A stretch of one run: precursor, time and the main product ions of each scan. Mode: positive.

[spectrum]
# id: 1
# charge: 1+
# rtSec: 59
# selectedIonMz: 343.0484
m/z	I(rel)
343.0481	33
325.0382	7
307.0272	5
303.3276	2
223.9917	4
215.8057	1
214.0060	100
195.9956	25
174.9981	3
174.0138	6
164.9309	3
124.9069	1
64.9977	1
62.9825	3

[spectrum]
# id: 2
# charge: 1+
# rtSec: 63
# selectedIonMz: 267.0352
m/z	I(rel)
267.0320	17
265.0201	24
253.2154	9
252.9826	31
247.0130	10
240.9462	20
229.0013	41
227.0217	25
223.1517	11
205.8892	9
120.9663	22
119.0107	21
91.0578	100
84.0814	17
73.0474	93
52.9230	8

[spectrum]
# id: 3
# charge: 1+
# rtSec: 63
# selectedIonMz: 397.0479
m/z	I(rel)
277.0891	50
259.0793	15
222.0177	7
221.9959	8
142.9480	100
124.9375	9
100.8511	4

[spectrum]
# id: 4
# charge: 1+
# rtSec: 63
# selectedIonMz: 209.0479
m/z	I(rel)
209.0479	100
166.9469	25

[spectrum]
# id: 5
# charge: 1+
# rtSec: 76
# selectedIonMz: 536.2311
m/z	I(rel)
536.2318	100
518.2196	37
444.1775	9
282.1309	25
277.0885	14
259.7314	4
259.0788	10
220.1239	4
218.8315	21
208.0942	17
166.0842	10
164.0673	9
125.9735	4
125.8890	5

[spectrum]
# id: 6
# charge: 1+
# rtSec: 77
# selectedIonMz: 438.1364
m/z	I(rel)
425.9059	5
413.0765	5
402.1142	6
374.1228	5
356.1104	7
291.0829	17
263.0886	100
263.0581	8
261.0528	5
245.0782	79
217.0828	56
80.0539	5

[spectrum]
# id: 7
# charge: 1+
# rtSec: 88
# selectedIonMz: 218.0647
m/z	I(rel)
218.0642	100
203.0412	12
194.9413	13
184.9550	8
168.0657	12
166.9448	7
122.0604	7
83.0300	6
59.9043	6
58.9240	6

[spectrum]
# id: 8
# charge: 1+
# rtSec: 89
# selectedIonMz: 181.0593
m/z	I(rel)
181.0594	100
153.0644	25
152.0567	92
141.0400	4
116.9670	3
105.9595	2
93.9813	3

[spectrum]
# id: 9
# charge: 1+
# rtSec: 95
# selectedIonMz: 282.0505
m/z	I(rel)
282.0520	24
268.9785	13
267.9986	100
266.9987	14
266.0212	19
200.8213	7
91.0578	30
90.9212	7
84.0444	7
76.0250	8
73.0472	25
59.0847	8
57.9987	7

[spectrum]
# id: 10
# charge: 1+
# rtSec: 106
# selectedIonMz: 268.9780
m/z	I(rel)
268.9770	100
224.2784	4
149.0115	5
137.0647	7
136.0611	7
131.0016	4

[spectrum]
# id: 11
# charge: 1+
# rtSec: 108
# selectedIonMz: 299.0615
m/z	I(rel)
299.0615	100
285.0270	8
283.0308	19
281.0511	4
223.1092	9
73.0471	8
65.9656	4
65.9587	4

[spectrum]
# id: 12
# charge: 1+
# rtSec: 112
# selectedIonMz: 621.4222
m/z	I(rel)
586.2030	4
507.5910	4
339.9999	5
222.0124	10
221.9908	6
185.1597	14
183.1624	56
147.1859	10
95.0663	5
85.9487	5
74.0969	100

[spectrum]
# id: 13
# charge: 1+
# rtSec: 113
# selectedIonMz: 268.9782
m/z	I(rel)
268.9776	100
224.2706	5
149.0118	4
131.0019	3
66.0357	2

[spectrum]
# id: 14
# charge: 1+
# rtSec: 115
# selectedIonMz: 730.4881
m/z	I(rel)
602.5691	5
585.4870	5
360.0799	5
292.2251	8
185.1590	18
183.1623	81
147.1852	10
104.0136	5
74.0970	100

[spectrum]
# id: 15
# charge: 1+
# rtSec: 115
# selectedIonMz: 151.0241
m/z	I(rel)
151.0246	42
133.0345	100
122.9849	17
121.0354	23
103.0245	28
98.9846	17
95.0861	14

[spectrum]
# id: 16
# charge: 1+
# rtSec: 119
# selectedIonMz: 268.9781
m/z	I(rel)
268.9773	100
204.1442	2
177.0067	6
167.0874	2
149.0118	6
137.0656	2
73.0472	3

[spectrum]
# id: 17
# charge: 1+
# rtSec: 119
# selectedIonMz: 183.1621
m/z	I(rel)
170.9771	3
164.9842	15
155.9746	2
152.9397	6
146.9739	4
142.9825	2
138.9246	4
134.9295	3
126.9246	3
120.9142	5
116.9661	6
113.9637	1
108.9142	4
108.0198	1
90.9038	5
74.0970	100
57.0705	7

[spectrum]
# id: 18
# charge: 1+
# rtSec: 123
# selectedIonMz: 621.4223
m/z	I(rel)
185.1589	8
183.1620	48
147.1852	12
146.8358	4
113.1132	4
84.9093	5
83.0080	4
75.9180	4
74.0970	100
55.0699	4

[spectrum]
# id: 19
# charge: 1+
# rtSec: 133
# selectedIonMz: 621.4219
m/z	I(rel)
247.9897	5
224.7686	7
185.1595	17
183.1624	54
147.1855	12
74.0969	100

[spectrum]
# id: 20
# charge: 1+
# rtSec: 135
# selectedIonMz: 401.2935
m/z	I(rel)
303.3405	6
208.0823	15
183.1619	11
173.8872	3
165.0643	7
147.1844	5
102.0026	3
84.9350	3
74.0969	100

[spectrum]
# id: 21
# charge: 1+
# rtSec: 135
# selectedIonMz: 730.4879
m/z	I(rel)
631.0876	5
598.9145	5
491.8431	6
303.3374	11
303.3001	5
216.8801	38
185.1593	13
183.1624	93
147.1855	10
89.0041	5
74.0970	100

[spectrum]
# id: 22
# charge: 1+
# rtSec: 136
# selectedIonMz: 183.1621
m/z	I(rel)
170.9767	4
164.9845	17
155.9747	3
152.9400	10
146.9737	5
142.9813	2
138.9241	6
134.9292	5
126.9245	3
120.9140	7
116.9657	5
113.9635	2
108.9140	7
102.9481	2
90.9035	5
80.9454	2
74.0969	100
57.0706	9

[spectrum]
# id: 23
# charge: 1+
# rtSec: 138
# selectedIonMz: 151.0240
m/z	I(rel)
151.0245	69
133.0349	100
109.0646	27
103.0244	25
63.0255	20

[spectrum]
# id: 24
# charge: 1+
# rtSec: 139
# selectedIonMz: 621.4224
m/z	I(rel)
561.1779	5
443.8145	5
303.3281	9
291.9883	5
216.7755	35
185.1592	13
183.1622	52
141.8309	5
106.9480	5
87.9523	4
74.0969	100

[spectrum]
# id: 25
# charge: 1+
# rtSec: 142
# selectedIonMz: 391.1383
m/z	I(rel)
340.1173	8
317.1017	100
303.3484	8
303.3149	7
300.0743	8
299.0899	33
289.1065	9
272.0789	13
271.0953	24
204.0189	15
186.0075	26
140.0025	14
51.0745	5

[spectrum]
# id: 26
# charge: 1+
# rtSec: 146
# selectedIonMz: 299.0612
m/z	I(rel)
299.0609	100
285.0279	10
283.0293	23
281.0513	9
272.0801	7
271.0971	7
222.0275	5
204.0176	13
186.0078	9
158.0127	11
140.0019	13
90.0425	4
78.0606	4

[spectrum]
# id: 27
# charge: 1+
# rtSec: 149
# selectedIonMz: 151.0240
m/z	I(rel)
151.0242	100
133.0348	89
81.0703	28

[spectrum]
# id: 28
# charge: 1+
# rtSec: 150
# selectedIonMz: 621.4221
m/z	I(rel)
589.0969	6
382.2567	7
303.3365	10
218.1831	27
186.0904	5
185.1591	15
183.1620	53
147.1855	11
132.9078	5
74.0970	100

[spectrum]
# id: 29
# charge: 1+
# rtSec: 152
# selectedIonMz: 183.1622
m/z	I(rel)
177.9565	2
170.9767	3
170.9514	1
164.9846	15
155.9748	3
152.9404	8
146.9738	7
142.9815	2
138.9240	6
134.9294	3
132.9582	1
126.9243	4
120.9138	5
116.9663	7
108.9142	6
90.9036	4
74.0969	100
57.0705	8

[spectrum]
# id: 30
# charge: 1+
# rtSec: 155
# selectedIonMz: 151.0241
m/z	I(rel)
151.0243	79
133.0346	100
109.9032	24
109.0647	20
98.9848	21
80.8871	20
60.9826	19

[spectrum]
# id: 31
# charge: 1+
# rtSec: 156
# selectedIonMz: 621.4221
m/z	I(rel)
330.9856	5
303.3430	6
240.0424	5
218.1799	23
185.1593	14
183.1623	54
163.0290	4
147.1854	13
107.9776	5
74.0969	100
56.9362	4

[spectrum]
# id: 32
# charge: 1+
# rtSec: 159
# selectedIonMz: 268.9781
m/z	I(rel)
268.9773	100
223.0999	3
177.0080	5
149.0114	6
131.0017	4
108.0804	2
97.8991	3
95.8765	2
73.0471	4
60.0102	2
59.0100	2
52.9115	2

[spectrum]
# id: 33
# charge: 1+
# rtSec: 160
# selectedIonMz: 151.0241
m/z	I(rel)
151.0242	87
133.0348	100
103.0241	27
95.0858	29

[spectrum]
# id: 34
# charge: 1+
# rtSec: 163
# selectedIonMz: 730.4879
m/z	I(rel)
701.8372	5
396.1889	6
274.0729	5
224.2729	7
206.0547	5
185.1598	18
183.1625	88
147.1855	16
128.0013	5
81.8913	5
74.0970	100

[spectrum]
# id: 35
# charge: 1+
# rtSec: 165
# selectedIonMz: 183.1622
m/z	I(rel)
170.9764	2
164.9847	18
159.9448	2
155.9732	2
152.9397	8
146.9738	4
138.9245	6
134.9729	2
134.9294	4
126.9244	4
120.9140	9
116.9659	5
108.9140	7
102.9478	2
90.9034	6
80.9456	2
74.0970	100
57.0705	8

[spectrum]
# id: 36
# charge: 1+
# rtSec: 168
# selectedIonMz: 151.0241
m/z	I(rel)
151.0244	70
133.0347	100
109.0646	22
103.0243	23

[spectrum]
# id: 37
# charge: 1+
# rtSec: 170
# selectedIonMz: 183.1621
m/z	I(rel)
177.9558	2
170.9762	3
164.9845	16
164.9393	2
155.9742	2
152.9401	7
146.9735	4
142.9816	2
138.9241	4
134.9292	4
126.9243	4
120.9140	7
116.9662	6
108.9142	6
90.9037	6
74.0969	100
72.9373	2
57.0705	8

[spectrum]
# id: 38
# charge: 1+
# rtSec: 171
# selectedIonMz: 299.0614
m/z	I(rel)
299.0609	100
285.0278	8
283.0288	17
281.0509	5
278.8050	3
266.9984	7
243.8921	4
218.0357	15
218.0099	6
214.2746	4
132.8269	4
91.0574	3
65.8950	4

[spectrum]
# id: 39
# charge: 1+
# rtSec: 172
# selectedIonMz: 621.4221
m/z	I(rel)
271.0309	4
236.7367	4
185.1594	21
183.1623	53
147.1852	11
144.0346	3
74.0970	100
53.9759	3

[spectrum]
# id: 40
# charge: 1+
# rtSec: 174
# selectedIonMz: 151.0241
m/z	I(rel)
151.0241	74
133.0343	100
109.0655	33
103.0240	34
57.0340	21

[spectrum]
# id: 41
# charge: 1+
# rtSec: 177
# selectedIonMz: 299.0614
m/z	I(rel)
299.0617	100
285.0293	12
283.0298	23
281.0487	8
267.0008	5
218.0383	14
218.0126	7
160.8480	5
144.8652	4
91.0575	5
73.0473	9

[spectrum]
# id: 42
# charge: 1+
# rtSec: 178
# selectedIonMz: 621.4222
m/z	I(rel)
534.0173	4
353.8875	3
288.0153	4
224.2153	4
185.1591	11
183.1623	44
147.1856	10
95.0059	3
74.0969	100

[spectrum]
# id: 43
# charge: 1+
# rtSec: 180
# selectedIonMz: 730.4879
m/z	I(rel)
419.0640	5
408.2782	5
338.7291	5
188.0573	5
185.1592	19
183.1622	100
176.2148	5
147.1850	17
123.1488	5
74.0970	100
59.9977	5

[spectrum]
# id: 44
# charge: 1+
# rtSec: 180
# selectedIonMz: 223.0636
m/z	I(rel)
223.0624	16
209.0114	9
207.0323	7
180.0756	2
168.0405	3
167.0563	64
167.0226	6
166.0485	100
152.0814	3
149.0121	27
142.0606	2
131.0015	11
124.0506	5
93.0542	2
91.0577	9
73.0472	7
57.0341	4
56.9653	5

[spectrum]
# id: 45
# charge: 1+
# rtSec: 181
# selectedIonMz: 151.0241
m/z	I(rel)
151.0243	100
133.0346	93
123.0810	23
118.0469	24
109.0650	32

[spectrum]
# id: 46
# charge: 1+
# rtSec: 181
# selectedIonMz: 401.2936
m/z	I(rel)
245.2167	2
244.2356	3
223.0833	3
221.0664	14
203.0560	6
183.1619	13
181.0352	6
163.1660	3
147.1860	6
74.0969	100
57.0705	3

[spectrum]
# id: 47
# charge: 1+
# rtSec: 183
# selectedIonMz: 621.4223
m/z	I(rel)
191.1516	5
185.1590	16
183.1618	63
147.1853	13
88.0844	4
77.0342	5
74.0970	100

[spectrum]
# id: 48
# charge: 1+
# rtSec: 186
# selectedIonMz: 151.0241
m/z	I(rel)
151.0243	55
133.0349	100
130.8642	21
103.0241	22
81.0708	25

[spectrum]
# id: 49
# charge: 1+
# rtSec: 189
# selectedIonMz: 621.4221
m/z	I(rel)
303.3380	9
216.8954	38
185.1588	13
183.1621	61
179.1801	5
147.1852	13
99.9775	5
79.9766	5
74.0970	100

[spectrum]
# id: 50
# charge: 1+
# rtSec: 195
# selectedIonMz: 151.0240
m/z	I(rel)
151.0237	100
133.0341	39
129.0253	54
120.0197	54
109.0651	30
95.0493	36

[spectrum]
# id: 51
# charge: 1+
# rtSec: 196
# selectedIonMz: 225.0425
m/z	I(rel)
225.0426	100
168.0731	20
167.0695	20
166.0677	16
165.0646	7
151.0982	4
125.0212	4
81.9584	3

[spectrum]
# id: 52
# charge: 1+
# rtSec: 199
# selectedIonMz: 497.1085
m/z	I(rel)
497.1035	21
440.0722	11
426.3202	4
317.0437	5
294.0280	100
290.8016	4
276.0173	5
272.1984	4
221.0583	8

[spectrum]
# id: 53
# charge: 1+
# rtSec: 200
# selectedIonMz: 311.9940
m/z	I(rel)
311.9943	33
308.0074	4
303.3375	5
294.0279	100
293.9924	8
292.0369	4
276.0178	8
254.9593	26
235.9870	5
166.2010	4
96.9189	4

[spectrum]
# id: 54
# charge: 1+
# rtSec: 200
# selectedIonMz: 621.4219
m/z	I(rel)
416.3147	6
185.1593	14
183.1622	56
147.1853	9
131.8242	6
74.0970	100

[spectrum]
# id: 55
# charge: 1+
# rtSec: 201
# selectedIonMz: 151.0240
m/z	I(rel)
151.0243	100
133.0345	82
99.0589	31
95.0499	27

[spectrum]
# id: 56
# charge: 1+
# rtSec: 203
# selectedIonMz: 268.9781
m/z	I(rel)
268.9771	100
224.2612	4
177.0067	6
149.0115	7
131.0011	4
91.0575	3
73.8876	3

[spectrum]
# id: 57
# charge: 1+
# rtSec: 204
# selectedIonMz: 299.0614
m/z	I(rel)
299.0616	100
285.0276	10
283.0295	21
266.9985	8
73.0472	8

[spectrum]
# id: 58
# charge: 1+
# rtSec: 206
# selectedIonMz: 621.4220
m/z	I(rel)
483.4134	5
347.2249	4
185.1591	16
183.1619	60
147.1856	8
74.0970	100
50.0627	4

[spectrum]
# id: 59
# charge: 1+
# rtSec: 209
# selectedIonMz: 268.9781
m/z	I(rel)
268.9767	100
241.0529	3
222.8600	6
177.0056	6
149.0118	6
131.0009	3
79.0862	3

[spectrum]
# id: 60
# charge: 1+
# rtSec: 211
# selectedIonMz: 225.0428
m/z	I(rel)
225.0424	100
213.0923	4
182.9703	4
115.0367	10
58.9818	3

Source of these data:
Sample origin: Synechococcus elongatus
Acquired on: Q Exactive HF
Preparation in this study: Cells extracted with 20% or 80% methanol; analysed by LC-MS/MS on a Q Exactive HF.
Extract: 80% methanol
Strain: PCC 7942
Genotype: cutA knockout
Dataset: Non-targeted metabolomics of Escherichia coli and Synechococcus elongatus cell extract WT and deltacutA mutant
MassIVE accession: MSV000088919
